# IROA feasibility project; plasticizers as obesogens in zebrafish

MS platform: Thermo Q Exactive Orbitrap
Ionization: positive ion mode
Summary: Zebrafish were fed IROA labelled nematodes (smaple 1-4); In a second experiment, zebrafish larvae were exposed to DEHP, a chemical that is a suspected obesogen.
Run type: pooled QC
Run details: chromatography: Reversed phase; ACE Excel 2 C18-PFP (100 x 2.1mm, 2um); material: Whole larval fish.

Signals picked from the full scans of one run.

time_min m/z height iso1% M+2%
0.59 167.963 4.1e5 - -
0.59 110.480 3.8e5 - -
0.59 107.978 3.6e5 - -
0.59 114.497 3.4e5 - -
0.59 129.019 3.4e5 - -
0.59 97.470 3.4e5 - -
0.59 91.024 3.4e5 - -
0.59 118.984 1.8e7 0 1
0.59 127.989 1.1e7 3 4
0.59 99.531 9.5e6 0 -
0.59 141.959 5.0e6 2 -
0.59 88.023 3.7e6 1 3
0.59 139.497 3.7e6 - -
0.59 182.902 3.6e6 2 -
0.59 98.470 3.3e6 - -
0.59 118.484 2.7e6 - -
0.59 117.984 1.9e6 - -
0.59 89.465 1.9e6 - -
0.59 102.034 1.8e6 - -
0.59 127.489 1.7e6 - -
0.59 223.928 1.4e6 3 -
0.59 154.907 1.2e6 - -
0.59 108.978 1.1e6 - -
0.59 126.490 1.0e6 - -
0.59 116.481 8.0e5 - -
0.59 136.994 7.8e5 - -
0.59 100.033 7.8e5 - -
0.59 119.485 7.1e5 - -
0.59 153.948 6.4e5 - -
0.59 138.997 6.0e5 - -
0.59 181.902 5.4e5 - -
0.59 180.901 4.2e5 - -
0.59 106.976 3.9e5 - -
0.59 137.998 3.6e5 - -
0.59 179.902 3.5e5 - -
0.59 159.969 1.5e6 - -
0.59 97.971 4.9e5 - -
0.59 138.497 3.6e5 - -
0.62 140.068 9.4e5 5 -
0.62 163.107 8.0e6 7 1
0.62 145.097 8.4e5 7 5
0.62 128.070 4.1e5 7 -
0.62 133.097 5.6e6 6 -
0.62 147.112 5.3e6 7 -
0.62 116.070 1.7e6 6 -
0.62 130.086 8.1e5 7 -
0.62 115.087 5.7e5 7 -
0.63 124.095 4.4e5 - -
0.63 169.116 5.9e5 6 -
0.63 136.973 5.8e5 - -
0.63 139.105 5.7e5 6 -
0.64 153.121 5.1e5 6 -
0.64 188.987 4.8e5 - -
0.64 145.113 3.6e5 6 -
0.64 82.026 3.6e5 - -
0.65 179.030 6.6e6 4 1
0.65 178.029 1.6e6 - -
0.65 195.004 1.6e6 4 1
0.65 231.043 9.9e5 5 -
0.65 267.082 9.4e5 7 2
0.65 90.977 9.0e5 - -
0.65 283.056 8.1e5 7 -
0.65 75.003 7.9e5 - -
0.65 127.016 7.5e5 - -
0.65 142.990 6.5e5 - -
0.65 335.070 6.5e5 10 -
0.65 161.054 5.4e5 - -
0.65 266.082 4.7e5 - -
0.65 318.095 4.3e5 - -
0.65 387.082 3.8e5 9 -
0.65 247.017 3.7e5 - -
0.65 210.977 3.4e5 - -
0.65 299.030 3.4e5 - -
0.65 163.056 1.3e7 4 1
0.65 89.069 6.7e6 5 -
0.65 162.055 4.3e6 - -
0.65 111.043 4.0e6 3 1
0.65 215.070 1.1e6 5 2
0.65 100.056 1.1e6 - -
0.65 110.042 1.0e6 - -
0.65 319.096 7.6e5 9 3
0.65 214.069 4.8e5 - -
0.65 88.068 4.8e5 - -
0.65 371.111 4.7e5 11 4
0.66 168.093 4.5e5 - -
0.67 162.085 8.1e5 - -
0.67 176.100 5.0e5 7 -
0.67 247.039 4.2e5 6 9
0.67 225.063 3.4e5 - -
0.67 156.077 7.7e6 7 -
0.67 209.090 2.5e6 7 2
0.67 199.125 6.1e5 7 -
0.67 229.082 4.6e5 8 3
0.67 187.135 4.0e5 - -
0.67 193.116 8.2e6 7 1
0.67 223.074 5.6e6 7 4
0.67 241.030 4.5e6 6 8
0.67 151.555 7.9e5 - -
0.67 142.549 6.4e5 - -
0.67 181.127 5.0e5 10 -
0.67 122.027 4.6e5 - -
0.67 192.115 4.6e5 - -
0.67 192.109 4.1e5 - -
0.68 106.050 3.3e6 3 -
0.68 127.080 6.9e5 - -
0.68 76.039 5.8e5 - -
0.68 379.215 5.3e5 16 3
0.68 112.058 4.0e5 - -
0.68 154.058 4.0e5 12 -
0.68 125.090 3.3e5 - -
0.68 175.118 1.0e7 6 -
0.68 204.135 1.4e6 6 -
0.68 132.071 5.4e5 - -
0.68 132.030 4.4e5 - -
0.69 187.108 1.0e6 7 -
0.69 140.053 3.9e5 6 17
0.70 126.022 2.6e6 2 4
0.70 134.044 4.3e6 5 1
0.70 170.092 2.5e7 7 -
0.70 227.113 3.3e6 9 1
0.70 83.060 1.2e6 6 -
0.71 124.087 5.7e5 - -
0.72 90.055 3.5e6 3 -
0.72 281.008 4.8e5 8 3
0.73 120.065 4.8e6 - -
0.73 114.060 4.1e6 - -
0.73 262.996 2.5e6 9 2
0.73 235.002 8.4e5 6 2
0.73 172.956 5.2e5 5 31
0.73 114.562 4.2e5 - -
0.73 132.065 9.6e6 5 1
0.73 198.086 4.1e5 10 -
0.73 102.055 4.9e5 4 3
0.74 241.128 2.9e6 10 1
0.75 121.069 2.2e7 1 -
0.75 148.060 9.7e6 6 1
0.75 212.102 3.3e6 9 1
0.75 121.570 2.4e6 - -
0.75 130.050 1.1e6 5 -
0.75 158.961 5.6e5 - -
0.76 176.103 9.6e6 6 1
0.76 159.076 2.2e6 6 1
0.77 120.102 8.7e5 - -
0.79 87.044 6.4e5 4 -
0.79 86.060 4.2e5 4 -
0.80 104.070 1.3e7 4 -
0.81 182.984 1.5e6 - -
0.81 140.068 8.2e5 6 -
0.82 91.027 4.7e5 - -
0.84 116.070 2.1e7 6 -
0.86 70.013 5.5e5 - -
0.88 162.076 7.0e6 6 1
0.88 157.078 6.7e5 4 -
0.89 135.096 2.3e7 4 -
0.89 144.065 5.3e5 6 -
0.89 132.077 4.5e5 5 -
0.91 141.959 2.3e6 - -
0.91 104.070 7.8e6 5 -
0.91 79.018 2.1e6 - -
0.91 102.034 5.6e5 - -
0.92 114.066 2.4e7 5 -
0.92 136.048 3.0e6 4 -
0.92 249.106 2.1e6 9 1
0.92 227.125 1.9e6 8 -
0.93 152.021 3.5e5 5 -
0.94 274.083 3.6e5 8 4
0.95 139.042 2.4e6 4 4
0.95 161.024 1.1e6 4 5
0.99 159.969 1.3e6 - -
1.02 269.062 4.2e6 9 9
1.02 112.032 3.6e6 1 -
1.02 89.030 2.3e6 - -
1.02 135.035 1.9e6 - -
1.02 136.043 1.5e6 4 4
1.02 140.068 7.1e5 - -
1.02 180.032 3.8e5 5 5
1.02 113.030 3.4e5 - -
1.10 90.526 7.0e6 - -
1.10 81.521 4.7e5 - -
1.10 118.086 1.8e7 6 -
1.10 72.081 9.7e5 5 -
1.29 99.531 4.2e6 1 -
1.38 150.058 1.2e7 5 4
1.38 133.032 1.4e6 6 4
1.38 104.053 5.4e5 5 6
1.43 129.052 4.2e5 5 -
1.47 88.023 1.9e6 1 -
1.56 128.019 3.7e5 - -
1.60 139.982 8.1e5 - -
1.61 105.037 1.3e6 5 7
1.61 227.076 3.6e5 9 10
1.62 84.960 5.3e5 - -
1.64 83.022 3.4e5 - -
1.73 143.996 1.1e6 - -
1.80 287.980 5.2e5 - -
1.80 154.518 5.0e6 9 -
1.81 219.994 5.0e5 19 -
1.82 423.007 8.4e5 - -
1.82 224.076 6.2e5 10 -
1.83 210.060 5.6e7 6 2
1.83 147.029 2.8e7 5 1
1.83 175.024 2.7e7 - -
1.83 193.034 1.5e7 - -
1.83 308.020 1.3e7 22 -
1.83 407.042 4.9e6 - -
1.83 181.043 2.6e6 - -
1.83 199.054 1.5e6 - -
1.83 212.509 1.5e6 - -
1.83 413.061 9.5e5 - -
1.83 438.980 7.5e5 18 16
1.83 116.024 4.1e5 - -
1.83 129.018 6.5e7 6 1
1.83 139.002 1.3e7 7 1
1.83 157.013 1.1e7 7 1
1.83 111.007 4.4e6 6 -
1.83 145.023 1.1e6 - -
1.83 87.007 5.0e5 - -
1.83 311.531 4.8e5 43 -
1.83 244.112 3.9e5 - -
1.83 253.066 4.4e5 13 -
1.84 215.016 7.4e7 7 2
1.84 212.007 1.1e7 4 -
1.84 221.036 7.3e6 - -
1.84 134.035 6.5e6 - -
1.84 216.081 5.0e6 - -
1.84 238.092 4.4e6 9 2
1.84 311.031 3.4e6 - -
1.84 152.045 2.8e6 - -
1.84 176.027 1.8e6 20 -
1.84 230.990 1.5e6 9 -
1.84 163.033 1.0e6 - -
1.84 194.037 9.9e5 - -
1.84 309.022 8.2e5 21 -
1.84 408.047 7.3e5 26 3
1.84 226.055 5.9e5 - -
1.84 437.970 5.7e5 - -
1.84 615.032 5.3e5 - -
1.84 409.018 4.1e5 - -
1.84 83.060 1.4e6 7 -
1.85 189.004 5.7e5 15 -
1.85 136.508 9.9e5 - -
1.86 157.528 5.6e5 - -
1.86 145.513 5.5e6 2 -
1.86 166.026 7.0e5 - -
1.86 148.523 5.5e5 - -
1.87 157.020 9.3e5 13 -
1.87 122.510 7.6e5 - -
1.87 146.014 4.9e5 - -
1.87 131.515 4.7e5 - -
1.87 276.986 3.7e5 - -
1.98 102.034 3.9e5 - -
1.98 128.019 3.9e5 - -
2.02 116.053 1.1e6 4 6
2.07 88.023 1.9e6 - -
2.07 84.960 6.3e5 - -
2.08 99.531 3.9e6 - -
2.09 159.969 1.2e6 3 -
2.09 182.985 1.2e6 - -
2.09 83.022 3.6e5 - -
2.10 143.996 1.2e6 - -
2.10 139.982 8.1e5 - -
2.11 158.961 4.4e5 - -
2.12 125.986 2.2e6 4 -
2.14 90.526 6.3e6 0 2
2.14 70.013 4.9e5 - -
2.14 91.027 4.3e5 - -
2.14 102.034 3.5e5 - -
2.14 81.521 4.5e5 - -
2.16 99.011 9.5e5 - -
2.16 111.021 5.0e5 - -
2.16 111.517 4.4e5 - -
2.18 83.060 9.7e5 - -
2.18 194.977 3.7e5 - -
2.18 125.043 3.5e5 - -
2.19 134.032 8.4e5 - -
2.19 142.522 4.3e6 - -
2.19 160.994 1.4e6 - -
2.19 204.037 6.3e5 16 -
2.19 143.520 4.8e5 - -
2.19 301.004 3.4e5 - -
2.19 191.022 5.4e5 - -
2.19 269.045 5.2e5 8 -
2.20 150.007 1.4e6 - -
2.20 85.011 7.9e5 - -
2.20 77.005 7.4e5 - -
2.20 105.037 4.7e8 5 5
2.20 145.029 1.0e8 4 5
2.20 87.026 1.3e7 4 4
2.20 123.047 6.0e6 5 -
2.20 140.074 4.0e6 - -
2.20 179.004 6.6e5 - -
2.20 149.027 5.0e5 - -
2.20 129.055 4.0e5 - -
2.20 132.102 1.5e7 7 -
2.20 106.036 3.9e6 - -
2.20 86.096 1.2e6 - -
2.20 161.024 1.0e6 - -
2.20 297.998 7.6e5 - -
2.20 151.007 6.7e5 - -
2.20 81.000 4.0e5 - -
2.21 142.021 5.1e7 - -
2.21 203.041 4.4e6 - -
2.21 140.068 9.4e5 - -
2.21 227.076 5.8e5 - -
2.21 143.019 5.0e6 - -
2.21 329.039 2.7e6 - -
2.21 144.017 1.1e6 - -
2.21 289.002 1.0e6 - -
2.21 161.003 4.9e5 - -
2.21 299.006 2.5e6 - -
2.21 139.042 9.4e5 - -
2.22 203.542 6.9e5 - -
2.24 110.519 7.9e6 - -
2.24 206.999 1.5e6 7 -
2.24 122.027 6.7e5 - -
2.25 101.514 9.8e5 - -
2.25 222.972 8.7e5 - -
2.25 99.011 8.9e5 - -
2.26 119.524 1.1e6 - -
2.36 102.034 4.0e5 - -
2.48 96.159 1.1e6 6 -
2.49 142.164 2.2e7 6 1
2.49 141.158 2.6e6 - -
2.50 79.018 2.1e6 - -
2.52 138.122 4.4e7 0 -
2.52 132.102 1.5e7 7 -
2.52 91.113 3.1e6 0 -
2.52 137.118 1.1e6 - -
2.52 86.096 9.3e5 6 -
2.53 141.959 2.3e6 3 4
2.53 83.060 6.5e5 - -
3.36 128.019 4.3e5 - -
3.38 136.076 3.6e5 10 -
3.38 182.081 5.5e6 10 -
3.38 171.075 1.2e6 4 -
3.38 142.096 6.9e5 3 -
3.38 165.054 5.5e5 9 -
3.39 188.101 1.3e7 3 -
3.72 144.065 1.6e6 6 1
4.19 143.996 1.4e6 - -
4.63 88.023 2.2e6 - -
4.91 139.982 9.2e5 - -
5.06 84.960 9.4e5 - -
5.18 102.970 5.8e5 - -
5.20 159.969 1.4e6 - -
5.25 83.022 4.5e5 - -
5.69 182.985 1.3e6 6 -
6.25 90.055 4.9e5 - -
6.27 162.998 5.8e5 - -
6.27 172.106 5.1e7 3 -
6.27 166.086 2.1e7 10 1
6.27 126.101 7.3e6 2 -
6.27 120.081 3.4e6 8 -
6.27 171.103 2.0e6 - -
6.27 83.060 2.3e6 5 -
6.29 102.128 5.8e5 - -
6.42 122.547 3.6e5 - -
6.47 189.055 4.5e6 6 4
6.47 149.063 1.4e6 7 4
6.50 208.100 4.0e5 9 5
6.51 230.082 4.1e5 10 4
6.63 137.009 1.2e6 4 9
6.63 194.118 9.8e5 - -
6.66 134.045 3.6e5 4 -
6.82 145.035 3.5e5 - -
6.88 83.060 1.6e6 6 -
6.88 113.009 8.9e5 - -
6.88 125.018 7.0e5 - -
6.88 125.514 5.2e5 - -
6.88 105.037 7.4e7 5 5
6.88 124.517 9.5e6 1 2
6.88 234.994 3.0e6 7 4
6.88 87.026 2.1e6 5 5
6.88 170.015 1.7e6 11 -
6.88 115.511 1.4e6 - -
6.88 133.032 1.2e6 6 5
6.88 173.024 1.2e6 6 4
6.88 106.036 6.2e5 - -
6.88 73.028 4.6e5 5 -
6.88 136.025 3.2e6 1 -
6.89 133.522 3.9e5 - -
6.91 98.512 1.9e6 - -
7.08 114.091 9.1e5 7 -
7.09 122.547 3.4e5 - -
7.19 70.012 9.5e5 - -
7.27 314.089 7.2e5 11 3
7.27 188.522 7.2e5 14 -
7.27 319.044 5.3e5 12 3
7.27 177.014 3.9e5 12 -
7.28 105.037 2.6e6 5 -
7.31 70.012 9.5e5 - -
7.31 82.537 6.4e5 - -
7.35 105.037 3.4e6 5 5
7.35 188.522 1.6e6 13 -
7.35 314.089 1.3e6 12 4
7.35 177.014 1.1e6 11 -
7.35 319.044 8.4e5 11 3
7.36 140.068 1.1e6 5 -
7.38 150.127 1.6e6 10 1
7.39 192.138 3.7e5 13 -
